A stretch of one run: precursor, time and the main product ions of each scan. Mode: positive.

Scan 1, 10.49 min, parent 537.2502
489.2288[4.4]
507.2419[5.8]
519.2397[15.3]
520.2426[7.0]
537.2505[100.0]

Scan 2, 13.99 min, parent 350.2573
239.2365[91.8]
240.2408[17.1]
313.2734[100.0]
314.2775[25.9]
331.2848[32.2]
350.2573[72.5]

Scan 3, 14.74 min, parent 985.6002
119.0853[2.2]
455.3346[14.3]
456.3374[3.9]
456.4040[3.9]
553.2552[100.0]
554.2587[33.9]
555.2626[7.5]

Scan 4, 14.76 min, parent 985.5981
119.0851[2.5]
455.3339[19.3]
456.3372[4.5]
456.4046[8.0]
553.2556[100.0]
554.2593[36.3]
555.2621[6.3]

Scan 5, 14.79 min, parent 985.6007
455.3341[13.5]
456.3392[4.8]
456.4040[33.6]
457.4066[11.0]
553.2561[100.0]
554.2595[34.9]
555.2628[6.4]

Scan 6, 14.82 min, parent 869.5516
138.0547[6.8]
184.0725[15.0]
186.0741[3.9]
204.0858[16.1]
553.2546[100.0]
554.2584[32.3]
555.2609[7.2]

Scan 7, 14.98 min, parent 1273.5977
581.2428[12.6]
582.2463[3.9]
637.3055[100.0]
638.3088[34.7]
639.3124[7.6]
1273.6040[10.8]

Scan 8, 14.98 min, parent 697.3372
147.1166[4.4]
239.0473[3.3]
337.0240[16.4]
393.0867[26.9]
394.0898[3.6]
469.1188[3.9]
525.1807[25.0]
526.1843[7.1]
581.2429[54.9]
582.2468[15.7]
583.2472[3.5]
637.3054[100.0]
638.3087[37.5]
639.3118[8.2]
659.2875[44.9]
660.2922[5.7]
697.3389[4.2]

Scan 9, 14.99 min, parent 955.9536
581.2432[27.2]
582.2467[9.1]
637.3054[100.0]
638.3089[36.9]
639.3123[7.9]

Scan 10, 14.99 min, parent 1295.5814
204.0865[2.7]
637.3063[32.4]
638.3093[16.8]
639.3150[4.4]
654.3317[4.4]
655.3364[3.8]
659.2880[100.0]
660.2913[39.3]
661.2945[7.9]
677.2993[2.5]
977.9376[2.0]
1295.5824[8.1]

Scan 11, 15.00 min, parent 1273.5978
581.2429[15.0]
582.2468[4.6]
637.3057[100.0]
638.3092[41.8]
639.3123[9.3]
1273.6027[13.8]

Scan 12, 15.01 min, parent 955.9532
581.2429[27.7]
582.2465[8.9]
637.3057[100.0]
638.3091[37.1]
639.3125[8.2]

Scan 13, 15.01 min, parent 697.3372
147.1169[4.5]
239.0465[2.6]
295.1087[2.1]
337.0240[14.1]
393.0863[29.3]
394.0888[4.4]
469.1196[4.6]
525.1808[25.9]
526.1846[5.9]
581.2432[52.5]
582.2458[16.4]
583.2497[2.8]
637.3050[100.0]
638.3098[35.6]
639.3137[6.6]
659.2877[37.5]
660.2926[4.5]
697.3412[2.3]

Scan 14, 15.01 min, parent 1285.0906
503.4471[3.0]
581.2437[8.4]
582.2481[2.3]
637.3062[100.0]
638.3099[33.6]
639.3124[9.6]
644.4653[2.4]
654.3342[4.0]
659.2875[53.9]
660.2916[18.1]
661.2936[3.8]
966.4471[2.0]
1273.6041[6.1]
1274.6055[5.1]

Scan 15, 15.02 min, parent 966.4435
329.2115[2.3]
525.1820[2.3]
581.2442[30.0]
582.2466[9.7]
637.3060[100.0]
638.3088[36.7]
639.3138[6.0]
654.3332[8.6]
655.3334[3.5]
659.2886[55.4]
660.2911[23.4]
661.2948[4.0]
966.4481[10.5]

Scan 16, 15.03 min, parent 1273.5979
581.2428[14.2]
582.2462[4.5]
637.3055[100.0]
638.3091[39.5]
639.3116[8.5]
1273.6016[12.8]

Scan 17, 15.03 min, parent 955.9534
525.1803[2.0]
581.2426[27.4]
582.2460[9.2]
637.3048[100.0]
638.3084[36.3]
639.3117[7.9]

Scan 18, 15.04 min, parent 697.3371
147.1161[4.0]
239.0460[2.8]
295.1101[2.2]
337.0238[15.2]
393.0862[25.4]
394.0903[3.7]
469.1191[3.4]
525.1802[24.2]
526.1830[6.6]
581.2432[48.8]
582.2462[16.2]
583.2500[2.8]
637.3051[100.0]
638.3086[33.5]
639.3126[7.5]
659.2870[39.0]
660.2922[4.9]
697.3378[3.2]

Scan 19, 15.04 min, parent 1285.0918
204.0856[2.5]
503.4465[3.5]
581.2441[8.9]
582.2463[2.6]
637.3053[100.0]
638.3090[35.4]
639.3140[6.6]
644.4674[2.1]
654.3317[3.1]
659.2871[49.7]
660.2911[16.1]
661.2919[3.6]
1273.6036[6.8]
1274.6089[4.2]

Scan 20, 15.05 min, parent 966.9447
581.2430[31.2]
582.2467[9.4]
637.3057[100.0]
638.3093[34.7]
639.3110[8.3]
654.3312[8.6]
655.3345[3.9]
659.2874[65.5]
660.2905[22.2]
661.2930[4.1]
966.9490[10.4]

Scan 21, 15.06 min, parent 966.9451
581.2424[34.4]
582.2470[10.8]
637.3046[100.0]
638.3084[34.9]
639.3123[7.7]
654.3316[6.2]
659.2865[62.1]
660.2902[19.9]
661.2936[5.6]
966.9474[9.5]

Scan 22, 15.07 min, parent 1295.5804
204.0865[3.9]
637.3054[20.6]
638.3076[12.6]
639.3118[4.9]
654.3313[5.2]
655.3345[3.2]
659.2868[100.0]
660.2903[36.4]
661.2938[7.1]
1295.5850[7.6]

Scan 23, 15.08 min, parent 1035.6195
175.1105[2.6]
191.1058[16.2]
192.1094[2.4]
204.0858[2.5]
381.3145[12.9]
382.3181[4.5]
399.3253[100.0]
400.3290[27.8]
401.3316[3.0]

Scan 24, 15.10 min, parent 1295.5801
204.0862[10.4]
637.3054[17.8]
638.3093[10.6]
654.3320[5.5]
655.3344[3.8]
659.2878[100.0]
660.2919[31.6]
661.2932[8.1]
677.2975[3.1]
1295.5826[7.1]

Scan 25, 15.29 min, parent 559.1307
73.0472[3.3]
223.0643[5.8]
224.0647[2.9]
225.0589[3.8]
357.0675[3.4]
371.1006[4.7]
372.1022[3.2]
373.1006[11.9]
374.1012[3.0]
559.1320[100.0]

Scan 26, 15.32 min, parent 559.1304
73.0468[3.1]
223.0636[5.9]
225.0614[4.4]
283.0489[4.0]
357.0692[3.5]
371.1040[3.2]
372.1012[3.3]
373.0988[12.5]
374.0996[5.0]
559.1312[100.0]

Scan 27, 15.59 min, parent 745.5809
168.0782[12.9]
184.0727[100.0]
185.0755[4.6]
196.0734[4.7]
267.2678[2.9]
341.3051[5.0]
359.2585[4.6]
381.2974[24.2]
382.3006[40.3]
383.3033[30.7]
384.3068[8.7]
387.2739[3.4]
566.4299[10.9]
566.9319[6.8]
567.4304[4.7]
567.9274[3.5]

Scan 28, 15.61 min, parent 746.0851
168.0788[10.9]
184.0729[100.0]
185.0755[5.7]
196.0730[3.7]
341.3030[6.7]
359.2582[3.3]
381.2971[7.9]
382.3013[12.1]
383.3033[13.0]
384.3061[5.6]
566.4289[10.4]
566.9307[5.8]
567.4288[6.6]
567.9300[3.7]
744.5536[8.8]

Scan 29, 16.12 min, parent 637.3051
147.1162[16.7]
260.9918[9.5]
337.0234[26.0]
338.0257[5.1]
393.0861[37.6]
394.0904[7.1]
637.3045[100.0]

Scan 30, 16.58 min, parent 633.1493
73.0469[5.3]
207.0320[2.6]
223.0632[7.2]
224.0643[3.8]
225.0603[4.6]
266.9986[3.1]
267.9985[2.4]
281.0504[3.4]
283.0492[3.1]
355.0701[2.6]
356.0704[3.1]
357.0686[6.1]
371.1012[7.5]
372.1027[7.0]
373.0993[17.6]
374.1001[4.7]
447.1180[3.8]
633.1500[100.0]

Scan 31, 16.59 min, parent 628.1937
73.0470[21.3]
207.0324[11.7]
223.0632[52.0]
224.0639[9.2]
225.0430[12.2]
266.9986[23.8]
281.0509[24.4]
285.0093[15.3]
297.0820[13.8]
299.0620[14.6]
341.0182[8.8]
355.0699[35.7]
356.0708[12.0]
371.1009[100.0]
372.1014[32.3]
373.0994[17.8]
445.1205[18.6]
446.1207[8.4]

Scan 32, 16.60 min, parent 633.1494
73.0466[5.9]
207.0329[2.9]
223.0633[9.2]
224.0638[4.9]
225.0609[6.0]
266.9994[2.5]
268.9966[3.4]
281.0519[4.1]
301.0595[2.5]
355.0699[4.1]
356.0711[2.7]
357.0685[6.5]
371.1011[9.4]
372.1021[7.6]
373.0998[18.6]
374.0997[5.4]
447.1201[3.8]
633.1505[100.0]

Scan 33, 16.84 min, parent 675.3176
83.0857[3.9]
95.0859[3.3]
97.1014[5.0]
109.1012[3.0]
111.1166[3.3]
121.1013[2.6]
125.0959[2.5]
184.0728[5.6]
303.3054[3.4]
321.3159[6.4]
338.3417[100.0]
339.3452[24.1]
340.3496[2.7]
675.3192[28.8]

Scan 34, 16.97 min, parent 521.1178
207.0317[39.6]
208.0318[5.9]
209.0302[4.3]
223.0632[100.0]
224.0639[19.8]
225.0424[32.8]
226.0425[6.5]
227.0398[4.0]
281.0504[41.8]
282.0508[13.8]
283.0479[5.1]
297.0821[5.4]
299.0615[33.3]
300.0625[7.2]
301.0598[3.1]

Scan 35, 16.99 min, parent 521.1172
149.0450[3.1]
207.0322[53.8]
208.0329[11.3]
209.0124[2.8]
209.0293[6.3]
223.0633[100.0]
224.0640[20.4]
225.0428[46.6]
226.0436[8.9]
227.0409[4.4]
281.0506[52.5]
282.0524[12.8]
283.0489[6.1]
297.0821[7.1]
299.0615[39.6]
300.0635[9.6]
301.0605[5.1]
503.1075[2.9]

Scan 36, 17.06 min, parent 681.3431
115.0864[14.1]
215.1423[8.5]
223.0516[28.6]
271.2056[11.0]
279.1144[28.0]
335.1767[4.6]
397.0602[4.6]
433.1544[4.8]
453.1230[16.9]
454.1271[4.2]
509.1866[26.6]
510.1897[7.5]
565.2479[5.7]
621.3105[100.0]
622.3132[33.2]
623.3151[7.6]
643.2927[95.6]
644.2949[11.3]

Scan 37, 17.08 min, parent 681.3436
115.0867[6.4]
215.1427[10.0]
223.0515[30.7]
271.2051[12.0]
279.1144[27.2]
280.1183[4.3]
297.1250[5.2]
335.1776[5.8]
433.1530[4.5]
453.1223[20.1]
509.1850[26.2]
510.1898[6.8]
565.2488[6.3]
621.3105[100.0]
622.3135[34.5]
623.3167[7.7]
643.2924[71.0]
644.2960[8.9]

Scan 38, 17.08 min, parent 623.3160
159.0798[6.4]
215.1427[13.5]
223.0512[79.8]
224.0547[9.2]
241.0619[10.8]
271.2051[15.7]
279.1139[42.7]
280.1176[7.2]
297.1247[9.0]
335.1770[15.5]
397.0597[7.7]
453.1226[16.7]
509.1852[25.3]
510.1888[6.5]
565.2476[39.2]
566.2509[12.7]
621.3102[100.0]
623.3170[8.1]

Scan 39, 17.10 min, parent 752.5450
86.0966[3.1]
91.0540[3.3]
93.0699[3.8]
95.0855[5.0]
121.1008[2.7]
124.9991[3.7]
184.0727[100.0]
185.0759[7.4]
294.3155[3.2]
307.2995[2.6]
359.2577[19.3]
360.2611[5.5]
392.2922[13.0]
393.2944[3.3]
482.2664[2.7]
609.5246[5.1]
749.5861[2.7]
750.5425[14.0]

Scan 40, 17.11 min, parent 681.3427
115.0866[18.5]
215.1432[6.9]
223.0516[24.4]
224.0559[3.8]
241.0618[4.0]
271.2054[9.8]
279.1138[24.0]
335.1775[5.9]
453.1236[13.6]
509.1867[22.1]
510.1895[7.0]
565.2494[5.1]
621.3106[81.9]
622.3155[30.9]
623.3186[5.5]
643.2929[100.0]
644.2964[13.0]
679.5975[6.1]

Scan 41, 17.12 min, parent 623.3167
147.1164[8.5]
159.0803[9.0]
215.1426[18.8]
223.0515[96.0]
224.0546[10.1]
241.0620[13.2]
271.2050[17.4]
279.1142[48.1]
280.1173[8.6]
297.1242[10.2]
335.1771[18.4]
397.0591[10.1]
453.1231[18.1]
509.1859[23.9]
565.2480[39.5]
566.2513[10.5]
621.3106[100.0]
623.3164[8.7]

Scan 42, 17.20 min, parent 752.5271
86.0964[4.0]
91.0542[3.3]
93.0694[3.4]
95.0855[4.9]
119.0851[3.8]
184.0726[100.0]
185.0755[12.1]
186.0768[4.9]
294.3154[4.8]
359.2572[25.7]
360.2610[6.3]
392.2917[15.6]
393.2961[3.7]
609.5234[5.5]
748.5791[4.2]
749.5826[4.1]
750.5430[17.1]
752.5239[11.2]

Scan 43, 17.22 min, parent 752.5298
91.0542[4.1]
93.0695[3.9]
95.0856[4.0]
107.0851[3.6]
124.9999[4.3]
184.0727[100.0]
185.0759[8.6]
294.3153[5.4]
359.2577[27.4]
360.2615[6.9]
392.2921[17.6]
482.2650[4.0]
609.5242[7.2]
610.5264[3.6]
748.5785[5.0]
749.5837[3.8]
750.5426[19.1]
752.5238[9.2]

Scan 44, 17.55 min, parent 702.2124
73.0469[29.4]
223.0629[60.9]
266.9985[29.6]
281.0502[39.0]
285.0092[20.4]
297.0817[25.4]
299.0613[25.4]
321.1667[15.5]
341.0180[21.6]
355.0697[54.2]
356.0700[19.1]
359.0283[15.0]
371.1003[100.0]
372.1010[36.2]
373.0984[18.5]
429.0873[25.0]
445.1190[52.2]
446.1199[22.8]

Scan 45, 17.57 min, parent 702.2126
73.0469[26.7]
207.0316[13.3]
223.0632[63.5]
266.9989[31.6]
281.0504[39.7]
285.0089[19.1]
297.0822[20.4]
299.0619[22.8]
341.0176[24.3]
355.0696[54.9]
356.0699[17.6]
359.0280[16.0]
371.1006[100.0]
372.1014[30.8]
373.0988[16.7]
429.0886[24.5]
445.1194[49.6]
446.1205[18.9]

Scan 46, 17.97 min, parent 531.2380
474.2039[6.5]
475.2478[5.4]
503.2441[37.4]
504.2463[16.5]
531.2384[100.0]

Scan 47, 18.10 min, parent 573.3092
404.4247[11.2]
573.3098[100.0]

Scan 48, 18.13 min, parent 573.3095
404.4245[10.3]
573.3104[100.0]

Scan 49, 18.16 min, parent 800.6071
86.0965[3.4]
104.1068[15.3]
132.1018[4.9]
184.0728[100.0]
185.0758[5.3]
800.6069[20.1]

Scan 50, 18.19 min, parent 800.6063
86.0968[2.8]
104.1069[17.4]
124.9995[3.5]
132.1017[6.5]
184.0727[100.0]
185.0764[4.2]
800.6056[23.9]

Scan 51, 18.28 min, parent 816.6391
86.0967[2.7]
104.1066[18.6]
125.0003[2.2]
132.1008[5.6]
184.0726[100.0]
185.0766[5.2]
814.6237[4.2]
816.6366[22.9]

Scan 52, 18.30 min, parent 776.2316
73.0469[8.4]
149.0443[4.3]
184.0728[100.0]
185.0759[6.5]
223.0631[12.6]
266.9990[9.0]
281.0509[12.7]
285.0098[5.7]
297.0819[4.5]
299.0620[7.7]
341.0178[9.2]
355.0697[22.1]
356.0707[7.2]
359.0286[5.0]
371.1009[21.6]
372.1017[7.0]
445.1200[9.1]
774.5994[8.7]

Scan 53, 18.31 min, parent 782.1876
73.0471[3.2]
86.0965[3.8]
124.9996[3.6]
184.0730[100.0]
185.0759[5.7]
236.1486[2.9]
281.0508[2.8]
355.0696[3.3]
356.0721[4.1]
357.0694[4.3]
358.0694[2.8]
371.1010[4.6]
372.1011[4.8]
373.0992[5.0]
778.6570[5.3]
779.6584[5.0]
780.5527[12.0]
782.1887[21.4]

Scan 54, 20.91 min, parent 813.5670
184.0730[61.0]
534.2623[31.4]
535.2701[100.0]
536.2737[35.1]
537.2766[7.5]
813.5678[65.1]

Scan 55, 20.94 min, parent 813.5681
146.9817[5.4]
184.0731[63.2]
534.2623[36.3]
535.2700[100.0]
536.2726[35.5]
537.2765[6.2]
813.5684[70.3]

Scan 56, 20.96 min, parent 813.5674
86.0965[3.4]
146.9810[3.8]
184.0728[72.2]
534.2623[36.2]
535.2696[100.0]
536.2728[37.3]
537.2780[6.5]
813.5661[62.4]

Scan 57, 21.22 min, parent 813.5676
146.9817[5.2]
184.0731[100.0]
185.0773[5.4]
535.2700[12.5]
810.5974[5.3]
813.5643[10.7]

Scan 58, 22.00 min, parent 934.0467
126.0549[13.0]
138.0553[9.8]
144.0650[4.9]
168.0661[8.9]
186.0755[20.5]
204.0866[100.0]
205.0894[10.1]
222.0977[5.7]
336.1297[15.6]
350.1442[7.0]
407.1662[12.4]
684.6485[6.8]

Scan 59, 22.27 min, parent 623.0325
393.9714[39.2]
477.9898[46.2]
540.0067[82.4]
623.0329[100.0]

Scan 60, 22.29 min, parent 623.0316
393.9706[31.0]
413.9770[29.0]
475.9919[38.4]
477.9884[47.7]
540.0060[72.5]
558.0179[38.0]
623.0323[100.0]

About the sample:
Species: Aplysinella (sponge)
Preparation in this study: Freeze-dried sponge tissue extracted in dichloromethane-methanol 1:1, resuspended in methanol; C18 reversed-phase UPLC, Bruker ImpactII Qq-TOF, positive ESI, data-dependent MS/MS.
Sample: method: C18 reversed phase, positive ESI, Bruker ImpactII Qq-TOF; material: frozen sponge tissue; setting: Guam; extract: dichloromethane-methanol (1:1)
Dataset: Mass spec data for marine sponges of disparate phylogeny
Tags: Marine sponge, Natural products
MassIVE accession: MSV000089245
